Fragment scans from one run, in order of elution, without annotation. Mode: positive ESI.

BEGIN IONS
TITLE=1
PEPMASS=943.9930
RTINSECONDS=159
199.048 7
477.724 8
576.795 7
609.467 6
680.861 8
748.779 6
824.232 7
831.287 10
834.297 10
855.744 6
860.612 8
943.988 100
END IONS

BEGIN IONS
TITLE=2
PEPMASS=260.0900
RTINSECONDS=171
179.961 4
181.089 7
219.099 17
228.064 94
229.068 15
237.112 7
260.089 100
END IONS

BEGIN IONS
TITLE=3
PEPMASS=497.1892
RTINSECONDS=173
228.063 24
229.065 9
260.089 100
261.094 14
262.111 5
END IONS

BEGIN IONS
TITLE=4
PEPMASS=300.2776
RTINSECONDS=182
123.047 6
125.136 6
127.037 7
140.142 10
161.065 5
182.100 6
185.023 6
197.121 6
209.143 8
219.099 20
220.105 19
221.078 8
224.119 10
238.113 6
239.093 8
253.069 6
268.075 6
300.277 100
END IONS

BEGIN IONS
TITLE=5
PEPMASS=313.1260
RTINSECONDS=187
109.063 15
163.108 10
173.985 9
194.107 8
200.043 9
209.077 12
227.129 10
232.110 9
235.100 10
237.106 24
245.035 9
254.119 9
271.009 9
297.141 10
298.178 8
311.112 14
311.161 10
313.124 100
END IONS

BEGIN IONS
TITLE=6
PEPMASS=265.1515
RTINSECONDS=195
101.001 8
123.119 8
138.984 8
149.065 10
154.046 8
159.099 9
188.138 7
191.071 18
197.040 8
207.135 12
209.080 20
241.090 10
247.131 20
253.095 7
263.082 27
263.128 25
263.161 11
265.151 100
END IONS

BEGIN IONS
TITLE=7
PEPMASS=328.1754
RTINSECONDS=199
113.027 17
126.055 17
160.957 15
225.080 17
226.110 17
247.180 15
249.178 15
251.035 16
251.132 27
261.057 24
261.179 15
267.271 16
270.158 16
272.239 17
309.207 19
313.132 15
326.284 15
328.171 100
END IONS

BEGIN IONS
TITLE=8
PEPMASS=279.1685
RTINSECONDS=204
109.107 9
124.962 6
128.060 6
131.085 6
137.882 12
147.118 7
167.110 6
187.086 8
198.078 6
199.074 7
200.063 7
203.152 6
207.120 7
210.104 7
223.090 7
263.161 6
277.167 10
279.166 100
END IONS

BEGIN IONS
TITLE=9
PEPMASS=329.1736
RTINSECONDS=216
115.100 6
127.078 6
130.075 6
165.063 6
169.121 6
183.119 6
187.114 6
192.184 6
251.128 9
253.165 6
260.096 8
286.281 8
294.279 8
296.140 6
311.160 8
327.155 13
327.188 8
329.173 100
END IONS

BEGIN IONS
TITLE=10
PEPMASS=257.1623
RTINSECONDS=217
78.104 6
115.074 6
119.085 6
164.070 6
169.103 7
169.958 6
179.964 8
180.142 6
189.161 8
190.163 6
195.139 8
197.115 6
198.975 6
212.163 13
226.178 6
255.170 9
255.191 6
257.162 100
END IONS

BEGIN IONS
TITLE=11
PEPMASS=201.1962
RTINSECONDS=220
57.904 7
93.069 6
94.871 7
116.026 7
122.055 9
133.036 9
133.926 5
142.971 6
152.111 6
155.140 8
155.981 6
158.001 7
161.109 6
178.049 6
178.955 6
181.003 15
187.051 6
201.197 100
END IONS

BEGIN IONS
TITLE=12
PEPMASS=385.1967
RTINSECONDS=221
98.098 7
121.077 8
160.075 8
167.126 7
182.120 12
187.154 9
205.166 7
229.124 10
281.308 8
297.181 8
303.872 9
305.140 16
306.139 18
325.210 9
342.192 94
343.195 29
355.180 10
385.198 100
END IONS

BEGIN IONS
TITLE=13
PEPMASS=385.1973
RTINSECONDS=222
45.066 9
139.055 10
142.981 11
144.097 12
166.049 11
233.035 10
264.167 10
295.168 10
303.251 10
305.135 11
339.997 14
342.059 10
342.192 100
343.199 26
344.201 16
367.238 10
369.221 10
385.197 66
END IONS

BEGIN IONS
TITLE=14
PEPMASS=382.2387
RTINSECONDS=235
109.065 4
177.115 5
190.115 4
235.060 5
245.135 5
260.203 4
262.164 4
280.134 5
295.205 4
318.242 22
319.240 6
342.187 10
342.998 5
346.683 5
367.206 6
368.227 4
379.249 9
382.238 100
END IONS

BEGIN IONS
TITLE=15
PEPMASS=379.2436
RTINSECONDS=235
131.046 26
150.131 29
151.103 34
178.982 31
188.155 32
190.117 31
191.109 30
225.045 26
265.075 32
279.169 30
318.237 100
340.856 28
341.187 28
342.162 28
377.152 27
377.225 96
377.278 31
379.242 100
END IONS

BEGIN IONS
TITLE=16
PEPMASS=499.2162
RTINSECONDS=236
141.154 8
155.056 10
159.122 8
168.105 8
173.135 9
214.081 9
219.128 9
223.092 8
223.120 8
246.102 8
249.143 12
278.149 9
279.194 11
284.012 8
496.219 17
497.221 16
497.327 15
499.214 100
END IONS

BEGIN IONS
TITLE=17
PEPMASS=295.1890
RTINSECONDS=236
101.003 11
104.999 6
110.982 5
123.083 5
137.139 6
179.147 5
186.078 6
198.025 5
221.145 8
226.948 7
252.139 100
253.139 17
263.157 7
270.148 11
275.201 6
277.179 17
278.179 5
295.189 20
END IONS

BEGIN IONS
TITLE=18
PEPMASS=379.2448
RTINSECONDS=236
109.097 32
148.074 35
158.999 37
166.083 35
224.126 32
246.180 34
253.165 34
260.196 56
274.088 36
276.198 32
277.187 32
282.327 42
304.229 39
318.237 88
359.178 32
367.219 36
377.234 100
379.245 61
END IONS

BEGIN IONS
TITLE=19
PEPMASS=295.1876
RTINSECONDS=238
124.085 5
126.093 5
139.074 5
151.113 5
164.979 6
176.993 6
191.088 6
219.022 5
223.117 5
223.141 5
252.138 100
253.143 21
270.154 15
271.149 5
272.155 5
279.229 5
293.253 6
295.185 14
END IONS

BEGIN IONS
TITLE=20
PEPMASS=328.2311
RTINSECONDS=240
101.004 6
150.036 7
197.074 8
198.106 6
205.106 8
217.977 7
230.157 7
252.139 100
252.193 8
253.142 25
261.182 7
270.151 26
290.129 8
294.153 7
294.273 11
298.161 7
317.139 9
328.231 13
END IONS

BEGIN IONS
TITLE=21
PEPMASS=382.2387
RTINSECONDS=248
139.121 10
143.092 10
159.124 8
174.040 8
189.024 8
203.061 9
241.119 8
269.213 13
292.138 9
297.242 13
313.170 10
318.237 18
320.269 10
364.081 10
368.174 8
380.189 19
380.274 9
382.237 100
END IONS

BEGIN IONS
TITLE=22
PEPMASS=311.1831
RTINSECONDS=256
110.019 7
125.017 8
137.021 24
138.025 10
165.047 7
219.013 7
221.152 56
222.154 19
234.185 7
235.166 12
237.118 7
239.160 15
261.149 9
263.165 19
267.204 9
273.189 7
280.159 9
311.182 100
END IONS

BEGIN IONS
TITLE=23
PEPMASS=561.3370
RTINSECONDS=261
157.047 9
159.014 12
219.077 10
226.944 10
239.116 10
271.170 10
273.143 100
274.167 10
277.157 10
289.062 12
290.217 17
315.161 10
333.165 33
335.176 12
374.136 10
541.730 11
548.281 10
559.278 11
END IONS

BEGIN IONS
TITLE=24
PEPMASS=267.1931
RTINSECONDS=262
115.016 19
117.070 19
149.128 18
153.089 27
153.178 20
175.063 23
185.099 19
187.108 22
203.098 20
205.205 21
215.773 21
238.155 21
242.196 19
247.165 25
251.201 21
251.240 24
265.178 38
267.194 100
END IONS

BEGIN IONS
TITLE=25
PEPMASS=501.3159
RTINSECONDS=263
91.054 5
124.117 5
137.088 5
179.144 12
239.160 6
248.189 5
252.166 7
270.211 7
272.151 5
273.143 100
274.147 23
275.158 6
277.138 5
282.200 6
362.254 9
451.232 5
467.286 7
481.303 8
END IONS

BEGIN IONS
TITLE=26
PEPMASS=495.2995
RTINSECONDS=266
179.144 7
207.103 7
235.101 58
241.111 8
251.161 85
252.164 12
253.111 27
266.198 6
267.127 37
268.131 9
268.192 7
269.208 46
271.119 28
285.137 66
286.139 19
303.147 19
304.151 6
495.300 100
END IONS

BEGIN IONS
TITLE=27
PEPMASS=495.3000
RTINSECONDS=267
235.100 18
251.162 100
252.164 12
253.112 24
255.128 7
266.197 14
266.702 11
267.127 23
267.163 7
268.130 7
269.207 29
270.210 6
271.122 8
285.138 28
286.142 7
303.145 16
364.265 7
495.297 85
END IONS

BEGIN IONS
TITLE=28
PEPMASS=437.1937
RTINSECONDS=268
111.045 4
133.905 4
171.067 4
173.141 5
183.028 4
196.069 4
251.160 12
266.701 4
267.158 5
313.187 5
315.726 4
334.139 4
359.227 4
403.261 7
405.223 5
406.233 5
435.267 9
437.194 100
END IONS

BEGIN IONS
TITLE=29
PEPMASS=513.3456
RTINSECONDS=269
137.000 5
171.013 5
186.113 5
217.067 6
235.095 6
253.113 7
261.169 6
266.202 5
269.077 6
269.210 100
270.211 11
284.109 5
285.133 7
287.190 5
352.193 6
437.189 6
467.483 6
513.343 26
END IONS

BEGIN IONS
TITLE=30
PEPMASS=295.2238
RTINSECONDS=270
110.109 4
119.080 7
138.111 4
162.103 5
201.030 4
219.094 7
223.206 4
252.142 6
257.193 7
257.248 5
259.127 4
270.150 5
273.926 4
289.153 4
293.131 5
293.201 5
293.212 4
295.225 100
END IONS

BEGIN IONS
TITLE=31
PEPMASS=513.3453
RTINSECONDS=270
126.950 8
171.010 5
200.117 5
211.245 6
223.096 10
235.109 5
253.125 7
263.135 6
269.138 5
269.209 100
270.209 21
271.124 5
273.143 8
286.139 5
302.112 7
436.131 6
511.222 5
513.341 12
END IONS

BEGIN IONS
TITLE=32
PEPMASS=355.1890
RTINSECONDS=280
113.086 10
129.056 8
159.091 10
174.114 9
213.164 9
227.059 10
239.126 10
239.152 10
266.997 9
279.192 12
283.157 9
298.181 9
307.725 10
313.231 10
337.235 10
353.226 9
353.270 13
355.189 100
END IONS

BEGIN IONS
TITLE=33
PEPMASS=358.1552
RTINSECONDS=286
139.111 4
143.152 3
149.094 3
152.118 4
186.969 3
194.986 3
195.081 4
242.150 4
260.141 3
275.018 5
276.025 4
291.028 3
293.048 3
299.165 4
313.206 4
319.379 4
333.005 3
358.155 100
END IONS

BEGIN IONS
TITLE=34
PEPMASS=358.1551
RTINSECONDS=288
131.087 3
140.092 4
142.069 3
145.104 4
159.091 17
169.131 3
184.074 4
192.065 3
197.048 4
248.126 4
273.146 4
285.106 3
292.037 3
302.212 4
314.186 3
316.005 4
353.808 3
358.154 100
END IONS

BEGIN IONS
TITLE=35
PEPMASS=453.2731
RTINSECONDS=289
121.103 19
146.108 12
177.058 15
181.122 20
218.200 11
226.121 12
236.059 11
237.073 15
239.080 17
257.046 18
273.053 30
291.070 21
335.028 10
344.119 11
388.684 12
413.271 14
421.178 16
453.271 100
END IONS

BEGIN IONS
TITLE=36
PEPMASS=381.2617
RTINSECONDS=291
95.090 6
103.028 7
119.095 6
137.097 7
144.087 7
169.046 6
200.993 5
205.168 6
211.115 6
212.073 5
244.123 7
281.134 38
282.139 9
333.060 9
342.022 6
379.206 11
379.242 12
381.259 100
END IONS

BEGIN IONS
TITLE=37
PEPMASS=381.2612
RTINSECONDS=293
127.017 5
213.080 5
237.081 6
251.069 7
253.193 6
269.138 6
281.137 15
282.140 5
305.147 6
315.192 6
333.053 6
336.268 6
339.711 5
365.216 6
371.059 7
379.241 11
379.293 6
381.262 100
END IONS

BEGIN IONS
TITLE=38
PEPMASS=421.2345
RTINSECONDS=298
134.927 9
170.992 7
204.146 8
205.120 8
225.143 7
267.206 7
303.158 7
329.142 8
331.203 8
333.162 8
343.135 8
348.215 12
350.902 8
355.182 7
386.138 8
391.219 9
419.284 12
421.237 100
END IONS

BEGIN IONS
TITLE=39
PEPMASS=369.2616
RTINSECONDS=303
113.022 8
156.106 3
197.113 4
254.182 15
269.173 4
283.190 12
289.176 19
290.177 3
291.155 13
291.193 7
292.165 4
295.189 38
296.190 16
329.168 5
351.249 12
352.258 3
367.244 4
369.262 100
END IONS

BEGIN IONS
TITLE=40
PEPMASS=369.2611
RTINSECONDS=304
113.019 5
135.054 3
209.164 3
225.148 5
253.180 4
254.188 6
255.189 6
269.169 5
283.193 7
289.176 15
291.158 10
295.188 32
296.187 7
329.168 4
332.036 3
351.250 18
367.226 4
369.262 100
END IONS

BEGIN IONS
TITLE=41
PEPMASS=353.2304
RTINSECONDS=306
95.084 7
163.113 6
163.154 6
223.120 7
231.116 8
249.184 6
254.182 6
259.211 7
261.222 7
276.009 7
279.206 7
334.203 6
335.159 6
335.873 8
336.250 8
351.250 66
351.312 7
353.228 100
END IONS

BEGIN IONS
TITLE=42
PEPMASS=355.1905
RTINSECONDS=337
99.061 3
149.133 3
160.082 2
200.030 2
227.110 2
277.141 2
279.194 3
279.236 3
293.035 2
293.178 2
325.182 16
325.300 3
326.185 5
327.183 3
335.243 4
352.249 3
353.269 5
355.192 100
END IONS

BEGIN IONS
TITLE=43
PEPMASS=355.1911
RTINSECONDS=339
100.133 1
149.052 2
149.138 1
160.135 2
177.123 1
179.190 2
195.098 1
241.160 1
255.100 1
261.180 5
261.218 2
267.029 2
279.190 2
325.182 19
326.192 3
352.245 1
353.265 3
355.192 100
END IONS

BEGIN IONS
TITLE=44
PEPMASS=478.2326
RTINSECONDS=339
155.098 6
177.110 6
222.885 5
254.106 4
261.147 4
312.083 7
341.114 4
367.025 4
370.147 4
443.256 5
476.221 5
476.276 6
478.232 100
END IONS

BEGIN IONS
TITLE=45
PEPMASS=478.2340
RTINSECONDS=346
142.052 1
181.127 1
239.146 1
240.082 1
283.194 1
295.271 1
322.170 1
329.694 1
337.656 1
397.147 1
401.099 1
414.273 1
444.766 1
445.202 1
448.703 1
475.149 1
476.400 1
478.234 100
END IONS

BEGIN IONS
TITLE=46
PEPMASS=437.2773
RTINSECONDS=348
119.084 4
144.077 4
239.130 3
305.164 4
321.149 4
341.218 3
357.146 4
357.682 4
363.218 4
371.166 3
380.189 3
382.178 4
393.297 4
395.337 4
422.401 3
434.208 4
435.263 7
437.277 100
END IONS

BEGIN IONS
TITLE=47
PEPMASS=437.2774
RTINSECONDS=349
229.941 2
234.054 2
255.265 2
260.205 2
269.968 2
321.144 3
322.149 2
338.161 2
346.175 3
349.855 2
351.107 2
396.906 2
399.140 2
399.283 2
400.712 2
421.231 2
423.301 2
437.277 100
END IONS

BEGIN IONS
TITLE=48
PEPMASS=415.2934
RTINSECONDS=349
130.065 12
132.078 14
138.099 9
142.069 10
159.098 9
160.076 28
161.082 9
177.104 23
177.969 10
178.108 10
191.114 10
312.002 10
327.302 11
382.330 9
383.266 100
384.274 16
413.285 14
415.297 21
END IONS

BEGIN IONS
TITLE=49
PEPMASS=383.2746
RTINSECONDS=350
113.025 12
123.081 11
147.120 12
151.008 10
225.148 11
225.206 15
245.070 11
255.103 11
283.107 11
286.176 10
295.190 37
297.182 12
306.142 10
337.238 11
354.367 11
365.275 10
381.202 58
383.276 100
END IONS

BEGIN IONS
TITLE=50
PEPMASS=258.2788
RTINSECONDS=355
99.081 8
112.994 7
123.118 6
125.096 6
133.098 6
134.025 7
197.079 7
218.159 7
222.134 7
236.965 6
237.124 6
239.232 6
246.102 6
247.093 7
256.191 9
256.262 12
256.296 13
258.278 100
END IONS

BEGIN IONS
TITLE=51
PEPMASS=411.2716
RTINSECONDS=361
156.038 16
158.063 11
160.077 7
169.047 20
170.056 9
211.093 9
225.112 10
268.166 17
283.153 14
286.169 11
297.167 8
309.168 29
333.173 6
349.179 6
356.126 7
391.270 7
393.262 23
411.271 100
END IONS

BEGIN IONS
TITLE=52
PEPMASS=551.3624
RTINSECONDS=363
251.134 6
263.132 33
264.134 5
269.140 5
281.142 36
282.147 3
295.158 46
296.162 8
297.158 3
299.153 11
301.170 3
313.168 48
314.172 10
315.169 3
331.179 14
332.183 3
537.370 4
551.362 100
END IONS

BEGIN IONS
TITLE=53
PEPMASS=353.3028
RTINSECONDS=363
109.097 8
128.074 8
155.110 8
175.031 8
219.178 8
223.173 8
229.063 7
231.098 7
279.104 11
279.191 27
285.046 8
311.125 10
313.131 14
320.089 7
325.176 10
329.144 11
335.228 7
353.303 100
END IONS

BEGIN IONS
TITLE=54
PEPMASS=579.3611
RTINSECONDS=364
147.981 11
248.205 10
279.192 60
280.194 39
281.200 12
301.174 100
302.183 22
319.222 36
320.224 51
321.127 14
321.203 14
321.231 11
322.130 16
333.158 10
443.943 10
562.335 33
563.340 21
579.358 100
END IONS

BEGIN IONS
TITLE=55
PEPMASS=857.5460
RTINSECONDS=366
301.175 100
302.178 14
579.360 8
857.545 34
END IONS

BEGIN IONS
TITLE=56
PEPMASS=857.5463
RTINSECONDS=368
301.176 100
302.177 22
579.358 8
580.358 6
857.545 28
END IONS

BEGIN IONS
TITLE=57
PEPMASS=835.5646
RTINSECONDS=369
301.175 100
302.177 21
579.360 64
580.364 22
581.365 6
END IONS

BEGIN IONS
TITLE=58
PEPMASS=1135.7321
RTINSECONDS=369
277.088 9
280.188 9
301.174 90
303.099 9
303.175 8
409.324 8
511.196 9
575.341 8
579.360 100
580.365 54
581.368 11
856.525 11
857.546 39
858.550 19
875.525 9
1131.740 9
1133.694 8
1135.728 38
END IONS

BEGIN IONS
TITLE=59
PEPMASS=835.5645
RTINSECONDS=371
301.175 100
302.178 21
579.362 58
580.363 16
581.378 8
END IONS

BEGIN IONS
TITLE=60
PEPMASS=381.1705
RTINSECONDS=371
122.060 9
251.136 10
263.136 10
269.870 11
270.142 10
275.190 11
279.192 44
280.200 19
281.140 9
295.165 9
296.167 9
301.178 27
313.163 16
332.138 9
366.217 10
379.118 9
379.245 12
381.171 100
END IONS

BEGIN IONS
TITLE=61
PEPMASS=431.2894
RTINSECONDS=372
130.065 18
136.073 21
137.079 12
148.075 30
158.063 20
183.004 10
184.077 9
207.172 12
236.196 14
265.104 11
278.213 24
279.193 16
279.219 11
371.268 29
372.272 12
399.264 100
400.268 46
431.289 30
END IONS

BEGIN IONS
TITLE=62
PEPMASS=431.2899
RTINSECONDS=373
130.066 20
136.074 11
137.086 8
148.077 39
149.080 11
158.059 13
176.071 11
189.158 10
224.199 10
225.071 9
236.200 17
278.209 22
371.270 43
372.267 11
373.275 16
382.217 8
399.265 100
400.265 29
END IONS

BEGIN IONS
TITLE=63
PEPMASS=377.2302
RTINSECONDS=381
121.065 7
138.093 8
235.133 4
248.161 5
253.732 4
263.127 4
279.193 46
279.292 4
280.195 8
287.237 3
301.177 4
344.257 20
345.260 4
349.937 4
350.700 4
374.213 3
375.246 6
377.228 100
END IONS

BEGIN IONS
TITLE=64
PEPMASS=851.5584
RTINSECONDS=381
149.101 6
208.112 6
235.918 8
301.172 25
370.982 6
421.240 9
422.249 6
436.263 8
437.100 6
437.278 100
438.280 54
439.296 13
441.217 6
481.250 6
573.332 8
596.297 9
719.428 7
832.269 6
END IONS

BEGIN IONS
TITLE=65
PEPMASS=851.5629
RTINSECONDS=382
90.105 4
301.171 10
355.213 6
421.228 7
435.262 4
436.273 4
437.276 100
438.212 4
438.279 26
595.314 4
850.034 4
END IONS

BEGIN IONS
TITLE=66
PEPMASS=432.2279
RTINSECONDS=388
143.093 6
150.139 7
176.025 5
179.073 5
243.198 7
306.097 5
318.221 6
322.253 5
364.137 5
371.258 5
382.132 6
387.213 5
397.250 6
398.276 6
399.248 6
409.235 6
430.299 6
432.229 100
END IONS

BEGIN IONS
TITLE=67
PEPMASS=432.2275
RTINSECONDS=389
136.077 4
148.044 4
148.076 6
193.096 4
218.121 5
225.072 4
263.035 5
278.226 4
301.169 5
302.175 4
314.183 4
317.199 6
357.164 4
366.179 4
371.297 4
381.172 4
398.266 4
432.228 100
END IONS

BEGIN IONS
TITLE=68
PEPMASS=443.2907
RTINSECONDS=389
132.048 15
147.075 10
147.116 11
158.060 38
160.074 50
160.109 10
161.076 10
177.104 26
188.072 12
205.096 44
297.220 9
365.277 9
383.264 10
411.264 100
412.267 42
414.264 12
415.281 16
443.289 27
END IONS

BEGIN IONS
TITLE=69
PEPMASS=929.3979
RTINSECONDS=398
155.068 9
213.098 11
329.189 10
337.166 11
367.135 10
406.273 11
430.989 12
449.218 10
481.197 11
501.063 11
539.222 12
557.221 13
558.229 12
567.235 12
653.336 12
739.308 16
815.319 10
929.396 100
END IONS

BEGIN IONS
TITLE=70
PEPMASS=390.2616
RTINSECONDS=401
100.086 5
146.058 7
158.966 5
163.078 5
171.116 5
174.056 6
189.169 5
223.141 5
245.117 5
254.176 5
259.131 5
279.191 12
305.081 5
308.221 6
311.837 5
347.135 5
388.283 6
390.261 100
END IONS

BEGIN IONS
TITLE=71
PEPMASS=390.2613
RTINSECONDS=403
141.071 3
147.007 2
149.021 3
153.126 3
221.156 2
223.064 3
257.819 3
264.159 2
264.703 2
279.192 12
279.229 2
281.839 2
293.164 3
323.171 2
347.198 2
373.090 3
385.747 3
390.261 100
END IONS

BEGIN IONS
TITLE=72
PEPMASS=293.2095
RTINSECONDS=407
109.101 6
140.024 7
158.966 6
161.025 5
163.144 5
185.129 6
188.934 6
191.068 7
199.141 7
205.198 6
232.774 6
232.896 7
251.145 6
275.048 5
275.120 5
291.164 8
291.192 9
293.211 100
END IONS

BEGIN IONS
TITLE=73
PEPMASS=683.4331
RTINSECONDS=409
140.113 3
215.127 3
291.228 2
294.126 3
329.044 2
359.156 3
361.226 3
393.219 2
454.279 4
499.674 3
522.926 3
528.352 3
564.028 2
577.262 2
599.334 3
613.903 3
663.104 3
683.433 100
END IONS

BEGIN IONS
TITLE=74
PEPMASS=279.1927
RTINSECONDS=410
101.010 7
108.093 5
135.061 4
135.119 5
145.099 4
149.022 8
150.033 6
153.087 5
163.151 5
203.064 4
233.127 6
236.968 4
250.121 5
259.203 10
277.141 13
277.176 7
277.217 19
279.194 100
END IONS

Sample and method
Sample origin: Cyanobacteria
MS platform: maXis
Preparation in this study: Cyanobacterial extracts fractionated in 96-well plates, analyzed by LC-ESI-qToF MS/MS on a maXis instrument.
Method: LC-ESI-qToF MS/MS, maXis
Title: Cyanobacteria
